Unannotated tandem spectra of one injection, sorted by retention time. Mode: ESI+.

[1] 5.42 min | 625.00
89.060 45
114.092 68
133.087 100
142.078 22
149.023 44
177.113 50
185.097 25
201.047 38
211.112 43
226.159 35
228.163 28
230.191 25
238.159 48
262.162 30
279.094 37
296.201 35
308.165 50
312.196 28
338.212 29
353.066 23
369.168 25
382.202 54
451.278 44
469.220 21
494.269 63
494.772 28
522.369 39
604.895 21

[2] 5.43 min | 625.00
89.060 48
114.092 51
133.087 100
141.070 21
142.078 26
149.024 42
165.071 20
177.113 50
185.096 35
201.047 31
207.067 19
211.113 35
213.092 24
221.138 23
226.159 29
230.191 25
238.159 40
262.163 24
279.094 27
296.201 28
308.166 26
338.212 24
369.168 24
382.202 36
486.286 35
494.269 75
494.771 29
604.895 23

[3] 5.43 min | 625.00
89.060 49
114.091 47
115.054 21
128.063 21
133.087 100
141.070 29
142.077 38
149.024 39
165.071 21
177.112 48
185.096 49
201.047 31
211.112 33
213.092 37
221.137 22
226.159 30
230.191 27
238.159 46
279.094 28
296.201 26
353.222 33
369.167 36
382.202 26
486.285 48
494.269 88
494.771 37
604.896 28
605.399 20

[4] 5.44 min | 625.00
89.060 51
114.092 66
115.055 38
128.063 31
133.087 99
141.070 48
142.077 68
149.024 42
165.070 28
177.112 47
185.097 100
201.048 43
211.112 41
213.092 67
222.129 28
226.160 33
230.191 42
238.159 61
240.175 37
279.094 43
296.201 52
353.222 75
369.168 88
486.285 56
494.270 71
494.773 30
604.898 42
605.400 31

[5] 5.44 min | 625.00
114.092 43
115.055 28
128.063 29
133.087 53
141.070 40
142.078 54
149.024 26
177.113 24
185.097 76
189.091 32
201.047 30
211.112 32
213.092 53
222.128 23
223.137 25
226.160 26
228.167 26
230.190 25
238.159 41
240.175 36
279.094 28
296.201 49
337.141 28
353.222 79
369.168 100
486.285 28
494.268 27
604.896 30

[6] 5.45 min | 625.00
114.091 29
115.055 19
128.063 19
133.087 24
141.070 28
142.078 37
152.062 16
165.071 18
185.096 53
189.091 33
201.048 18
211.112 25
213.092 37
222.128 16
223.137 17
238.160 28
240.175 32
265.158 23
267.174 17
279.094 18
285.185 20
296.201 39
337.142 36
353.222 65
354.225 16
369.168 100
370.171 18
604.896 23

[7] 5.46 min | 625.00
114.092 19
115.055 16
128.063 15
141.070 18
142.077 21
152.062 13
165.071 15
185.097 31
189.090 36
199.112 14
201.048 15
211.112 21
213.092 20
226.159 13
238.159 21
240.175 25
265.158 24
267.174 19
279.094 15
285.185 20
292.228 16
296.201 24
329.176 13
337.142 39
353.223 42
369.168 100
370.172 20
604.895 16

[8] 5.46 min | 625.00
114.091 16
115.054 12
128.063 14
141.070 12
142.078 12
152.062 12
165.070 15
185.096 15
189.091 38
199.112 14
201.047 11
211.112 19
238.159 17
240.175 17
265.158 24
267.175 21
279.094 11
283.171 13
285.185 20
292.228 13
296.201 13
315.161 12
329.176 14
337.141 44
353.222 21
369.168 100
370.171 20
604.896 12

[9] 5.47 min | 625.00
114.092 16
115.054 10
128.062 13
152.062 11
165.070 14
171.080 10
189.091 40
197.096 12
199.112 15
211.113 21
226.159 10
238.160 17
240.175 13
265.159 23
267.174 20
283.171 13
285.185 21
296.201 19
315.160 14
326.175 16
329.175 13
337.142 55
340.228 12
353.222 12
369.167 100
370.171 20
373.163 12
604.896 11

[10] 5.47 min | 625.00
114.092 10
128.063 8
152.062 7
165.071 8
189.091 21
199.112 8
201.047 7
211.112 13
226.159 7
238.160 11
240.175 7
265.159 12
267.174 10
279.094 7
283.170 7
285.185 10
296.201 100
297.205 24
315.160 9
326.176 10
329.176 7
337.142 33
340.228 11
369.168 48
370.172 9
373.163 11
375.235 7
564.362 9

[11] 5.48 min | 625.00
114.092 8
165.069 6
169.094 7
189.091 11
191.074 9
192.082 9
193.091 8
194.097 12
210.092 8
211.108 13
212.109 6
224.108 7
225.120 9
238.159 7
265.159 7
267.173 6
281.177 25
282.181 5
294.185 11
296.202 100
297.205 25
326.176 6
337.142 16
340.227 7
369.167 23
373.163 11
451.278 6
564.362 9

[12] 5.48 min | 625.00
191.073 4
192.080 4
193.089 3
194.096 5
210.092 4
281.177 11
296.201 100
297.205 19

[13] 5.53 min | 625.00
114.092 5
133.087 6
201.047 3
211.110 4
243.101 5
279.094 3
281.177 4
294.185 5
295.182 3
296.201 100
297.204 21
315.193 3
359.208 3
369.166 3
373.184 8
431.226 4

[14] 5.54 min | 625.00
89.060 4
114.092 10
133.087 10
149.024 6
165.070 4
177.113 4
194.097 4
201.047 6
207.066 4
211.111 6
215.129 4
228.163 4
230.190 5
242.190 4
243.102 7
279.094 5
281.177 4
294.186 9
295.182 6
296.201 100
297.204 21
359.211 5
367.153 5
369.167 5
373.185 12
431.225 11
507.389 4
564.362 12

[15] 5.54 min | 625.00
100.112 7
114.092 19
115.055 6
133.087 13
149.024 11
165.070 7
201.047 10
207.067 8
210.149 7
211.111 8
215.129 7
228.162 8
230.192 10
242.191 8
243.103 7
279.093 10
294.186 11
296.201 100
297.204 22
367.152 11
369.167 8
373.184 10
389.214 6
431.226 19
507.391 7
542.381 7
564.362 33
565.366 10

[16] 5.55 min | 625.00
100.112 9
114.091 23
128.063 8
133.086 11
149.024 13
165.070 9
201.046 13
207.066 10
210.147 11
211.111 8
226.158 8
227.107 8
228.159 8
230.190 11
242.190 10
279.094 13
285.185 8
294.185 10
296.201 100
297.204 21
367.151 14
369.168 10
431.226 15
464.309 8
542.379 10
564.362 53
565.364 16
577.396 8

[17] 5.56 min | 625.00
100.112 11
114.091 29
128.063 10
133.087 13
149.023 15
165.070 11
201.047 15
207.067 12
210.148 13
211.112 10
226.160 12
230.191 13
242.190 13
279.094 17
285.185 30
294.185 11
296.201 100
297.204 22
299.165 11
313.180 10
367.152 18
369.167 15
376.157 12
431.225 12
515.228 13
542.380 13
564.363 66
565.364 18

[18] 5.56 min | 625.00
114.091 30
128.063 14
149.023 16
165.070 12
201.047 16
207.067 15
210.147 12
211.110 13
227.108 13
228.164 17
242.190 14
279.093 16
285.185 74
286.188 14
294.186 22
296.201 100
297.204 20
299.165 14
313.181 20
324.233 14
353.173 14
367.151 16
369.167 20
376.158 13
515.226 20
542.381 12
564.362 63
565.365 16

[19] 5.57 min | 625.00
114.091 25
128.063 13
149.024 13
189.091 13
201.047 14
207.067 13
211.110 15
227.108 11
242.190 11
265.159 13
279.094 15
285.185 100
286.189 19
294.186 32
296.201 69
297.204 14
299.166 14
312.196 14
313.182 26
324.232 61
325.236 15
353.171 16
369.167 20
402.299 12
478.235 44
515.225 23
564.362 44
565.365 13

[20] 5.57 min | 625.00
114.092 12
128.062 7
152.063 6
165.070 6
189.091 7
201.048 7
211.108 9
265.159 8
279.093 8
285.185 60
286.189 12
294.185 21
296.201 27
299.165 8
306.222 10
312.196 9
313.181 14
324.232 100
325.235 24
353.173 8
369.167 10
404.200 9
478.235 68
479.239 19
500.217 13
501.213 12
515.225 12
564.362 16

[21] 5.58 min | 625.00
114.092 5
133.087 3
189.091 4
201.048 3
211.076 3
211.110 4
265.159 4
285.185 23
286.189 5
294.186 9
296.201 10
299.166 4
306.222 11
312.196 3
313.182 6
324.233 100
325.236 23
340.228 3
353.174 3
369.167 4
404.199 9
418.332 10
478.236 71
479.240 19
500.218 14
501.215 9
515.226 4
564.363 4

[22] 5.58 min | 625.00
114.092 3
133.087 4
285.185 11
294.186 4
296.201 6
306.222 12
313.181 3
322.218 3
324.232 100
325.235 24
340.227 4
369.167 3
404.198 9
418.332 15
419.335 4
478.235 74
479.239 20
480.242 3
500.217 15
501.216 7

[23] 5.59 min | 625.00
114.092 4
133.087 5
240.175 4
285.184 6
296.201 6
306.222 11
322.217 4
324.232 100
325.236 24
340.227 5
369.167 3
386.188 3
404.199 9
418.331 22
419.335 6
478.235 76
479.239 20
500.217 15
501.217 6
538.296 4

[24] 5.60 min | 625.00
89.060 4
114.092 5
133.087 8
177.112 4
240.175 8
265.160 3
285.183 4
296.201 7
306.221 11
322.217 5
324.232 100
325.235 23
329.178 3
340.227 5
369.167 5
393.167 7
404.198 9
418.332 28
419.334 8
478.235 74
479.239 19
500.217 14
501.217 5
538.296 9
538.797 5

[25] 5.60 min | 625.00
89.060 7
114.092 10
133.086 14
177.112 7
201.047 6
228.166 6
240.175 17
265.160 6
279.094 6
296.201 11
301.180 7
306.221 10
322.217 6
324.232 100
325.235 23
329.176 8
340.227 7
369.166 10
393.167 18
404.199 9
418.331 33
419.334 9
478.235 71
479.238 18
500.217 13
538.295 16
538.797 8
564.361 10

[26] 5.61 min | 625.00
89.060 11
100.112 11
114.092 22
133.087 26
149.024 16
189.091 12
201.046 12
207.066 13
228.167 15
238.159 18
240.175 47
265.159 14
267.103 12
279.095 15
283.170 14
296.201 32
301.180 20
324.232 100
325.235 21
329.176 23
369.167 27
393.167 43
418.331 39
478.235 73
479.239 19
500.217 12
538.296 25
564.362 29

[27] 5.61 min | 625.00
100.112 23
114.091 42
133.086 33
149.023 35
189.090 22
195.104 24
201.047 26
207.066 31
223.112 24
238.159 40
240.175 94
265.107 23
265.159 26
278.190 43
279.094 26
283.171 30
296.201 100
297.202 22
301.180 43
324.232 76
329.175 46
369.167 55
393.168 61
418.331 29
478.235 54
479.152 27
538.297 28
564.362 56

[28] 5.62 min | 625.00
114.092 24
133.087 15
149.023 22
152.062 11
165.070 12
189.090 12
195.105 22
201.047 14
207.066 19
209.118 12
223.112 12
238.159 20
240.175 45
263.166 12
265.109 16
278.191 44
279.094 14
283.170 14
296.201 100
297.204 22
301.180 18
324.233 14
329.176 22
366.205 17
369.167 27
393.168 16
479.153 20
564.363 20

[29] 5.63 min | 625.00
114.092 11
133.087 7
149.024 11
152.062 6
165.070 7
189.090 6
195.105 12
201.046 7
207.066 10
208.112 6
209.119 7
223.112 8
231.057 6
238.159 8
240.175 17
241.123 6
263.167 9
265.108 9
278.190 25
279.094 7
279.192 7
296.201 100
297.204 22
329.175 7
366.205 11
369.167 12
479.152 10
564.363 7

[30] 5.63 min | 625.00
114.092 5
133.086 3
149.024 5
152.062 3
165.069 3
195.106 5
201.047 4
207.066 5
223.112 4
231.058 3
240.175 6
241.123 4
263.165 4
265.108 4
278.190 10
279.094 4
280.205 4
296.201 100
297.204 22
366.206 5
369.167 5
479.151 5
564.362 3

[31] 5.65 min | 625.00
114.091 3
224.110 3
240.175 3
281.177 3
296.201 100
297.204 22
366.183 12
367.185 3
368.180 5
564.362 6

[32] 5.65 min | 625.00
114.092 5
165.070 3
207.067 3
208.113 5
211.109 3
222.128 3
223.113 5
224.109 3
240.175 6
241.123 3
265.108 3
281.177 3
283.171 3
296.201 100
297.204 21
301.180 8
312.196 8
329.175 7
348.173 4
366.183 61
367.186 15
368.181 21
369.178 6
479.153 4
564.362 13
565.365 4

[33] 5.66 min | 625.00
114.092 4
133.087 3
208.112 6
222.128 4
223.113 4
240.175 5
265.109 4
283.169 4
296.201 44
297.204 10
301.180 12
312.196 28
313.198 7
329.175 9
348.173 5
366.183 100
366.377 4
367.186 22
368.181 34
369.181 8
479.153 4
564.362 10

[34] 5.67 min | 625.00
114.092 3
133.087 4
147.081 3
208.112 7
222.128 4
223.114 3
240.174 4
262.159 6
265.108 3
277.147 3
280.170 4
283.169 5
296.201 19
297.203 4
301.180 15
310.180 4
312.196 74
313.199 17
329.175 11
348.172 5
366.183 100
366.376 4
367.186 21
368.180 34
369.182 7
479.151 4
560.307 3
564.361 8

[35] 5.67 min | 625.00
133.086 6
147.080 5
194.097 5
208.112 14
222.127 7
226.123 10
262.159 15
265.109 4
277.146 4
280.170 9
283.169 8
296.201 20
297.203 5
301.180 22
302.183 4
310.180 5
312.196 96
313.199 14
329.175 17
348.173 5
366.183 100
367.186 20
368.181 32
369.181 7
417.209 4
479.152 5
560.307 6
564.362 5

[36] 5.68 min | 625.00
194.097 4
208.112 11
222.127 4
226.123 11
237.130 3
262.159 10
280.170 6
283.169 4
296.201 15
297.204 4
301.180 13
312.196 100
313.200 17
329.175 9
364.168 6
366.182 30
367.185 6
368.181 9
417.209 4
560.308 3

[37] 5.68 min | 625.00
194.097 3
208.112 10
222.128 3
226.123 11
240.139 3
262.159 8
280.170 5
296.201 15
297.204 3
301.180 8
312.196 100
313.200 19
329.175 6
364.168 8
366.180 11
417.209 3

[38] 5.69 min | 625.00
208.112 10
222.126 3
226.123 13
237.130 3
240.139 4
262.159 7
280.170 4
296.201 17
297.204 4
301.180 6
312.196 100
313.200 19
329.175 4
364.167 9
366.175 6
417.209 3

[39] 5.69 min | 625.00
208.112 11
222.126 3
226.123 15
237.129 4
240.139 4
262.159 5
278.191 3
280.170 3
282.185 3
296.201 18
297.204 4
301.180 4
312.196 100
313.199 16
325.143 3
364.167 10
366.170 5

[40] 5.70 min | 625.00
196.112 4
207.104 3
208.112 13
209.115 3
222.125 4
226.123 19
227.125 4
237.128 5
240.138 5
262.159 5
278.190 4
282.184 5
296.201 24
297.203 5
312.196 100
313.199 18
325.143 4
364.167 10
366.168 4

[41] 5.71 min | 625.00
180.082 6
181.090 7
193.091 6
194.097 6
196.112 9
207.104 8
208.112 35
209.116 8
214.123 7
222.126 10
223.114 8
226.123 50
227.124 10
237.128 10
240.138 12
240.175 8
241.127 7
262.159 7
278.191 11
282.185 11
296.201 63
297.203 14
312.196 100
313.199 20
325.143 8
364.168 15
366.168 6
469.111 7

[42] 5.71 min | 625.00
114.092 8
181.090 10
193.092 8
195.106 9
196.112 14
207.105 14
208.112 54
209.115 12
213.118 9
214.122 11
222.127 15
223.114 13
226.123 77
227.125 16
237.128 11
240.138 17
240.175 19
241.126 10
278.190 17
282.185 11
296.201 100
297.204 23
312.196 73
313.198 15
341.136 9
364.168 10
437.243 10
469.111 11

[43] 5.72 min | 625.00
114.092 9
181.089 10
195.107 8
196.112 15
197.098 9
198.104 9
207.104 13
208.112 54
209.115 12
213.117 9
214.123 12
222.127 15
223.114 15
226.123 80
227.125 15
237.128 9
240.138 19
240.175 22
241.125 13
278.190 18
279.180 9
296.201 100
297.203 23
312.196 34
313.194 9
341.136 10
437.243 9
479.158 8

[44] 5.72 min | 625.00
114.091 9
149.024 9
181.090 11
195.106 8
196.112 15
197.098 13
198.103 11
207.105 12
208.112 55
209.115 12
213.118 9
214.123 11
222.128 15
223.113 15
226.123 81
227.125 16
240.138 19
240.175 20
241.127 14
278.191 18
279.180 10
296.201 100
297.203 24
312.196 15
313.185 9
338.211 9
341.136 10
515.227 11

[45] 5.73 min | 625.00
114.091 10
149.024 9
181.089 11
196.112 15
197.098 16
198.103 11
207.105 13
208.112 55
209.116 12
213.092 14
214.122 11
222.128 15
223.114 17
225.091 9
226.123 81
227.125 16
240.138 20
240.175 16
241.125 14
278.190 18
279.178 11
296.201 100
297.203 24
313.182 13
338.211 22
340.227 26
351.157 15
515.225 21

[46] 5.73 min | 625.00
149.024 12
196.112 14
197.098 15
198.068 15
198.103 11
201.091 12
207.105 14
208.112 54
209.116 13
213.093 31
214.122 12
222.128 16
223.113 17
226.123 78
227.125 16
240.139 19
240.176 13
241.125 14
278.191 20
296.201 97
297.203 23
312.197 11
313.182 14
338.212 37
340.227 100
341.232 26
351.157 33
515.225 25

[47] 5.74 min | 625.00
149.023 6
196.112 6
197.098 5
198.068 10
201.091 7
207.105 5
208.112 21
209.115 5
213.092 19
222.128 6
223.114 7
226.123 28
227.125 6
231.102 5
240.138 7
241.124 5
278.190 9
279.180 5
296.201 36
297.203 9
310.180 7
312.196 5
338.211 16
340.227 100
341.231 25
351.157 23
425.243 7
515.225 7

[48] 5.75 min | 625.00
133.086 5
149.024 6
194.097 5
196.112 6
198.068 13
201.091 9
208.112 19
213.092 24
222.127 6
223.113 6
226.123 25
227.124 5
231.102 6
240.139 6
241.125 5
278.190 9
296.201 32
297.203 7
310.181 19
311.184 5
312.195 5
338.211 13
340.228 100
341.232 19
351.157 29
352.161 6
425.244 9
582.322 5

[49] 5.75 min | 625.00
149.024 4
186.068 3
194.097 4
196.112 3
198.068 9
201.091 6
208.112 11
213.092 16
222.128 3
223.114 4
226.123 14
231.102 4
240.139 3
241.125 3
278.189 6
296.201 17
297.203 4
310.181 36
311.184 8
312.194 3
330.207 5
338.211 4
340.227 100
341.231 17
351.157 19
352.161 4
425.243 5

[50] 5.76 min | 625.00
149.024 3
194.096 4
198.068 7
201.091 5
208.112 9
213.092 13
223.114 4
226.123 12
231.102 3
240.138 3
241.125 3
278.188 5
295.158 3
296.201 15
297.203 3
310.181 36
311.185 8
330.206 12
340.227 100
341.231 21
351.157 16
352.161 3

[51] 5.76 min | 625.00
149.024 3
191.074 4
192.081 3
194.096 4
196.112 3
198.067 6
201.091 4
208.112 10
213.092 11
223.113 4
226.123 14
240.138 3
241.124 4
278.186 6
279.177 3
295.157 6
296.201 17
297.203 4
310.180 100
311.185 20
312.195 3
330.206 27
331.210 6
340.227 68
341.231 16
351.157 13

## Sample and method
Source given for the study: cover crops
Method: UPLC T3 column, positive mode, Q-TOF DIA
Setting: hydroponic
Material: root exudate
Title: CoverCrop RootExudates LCMS/MS DIA
Repository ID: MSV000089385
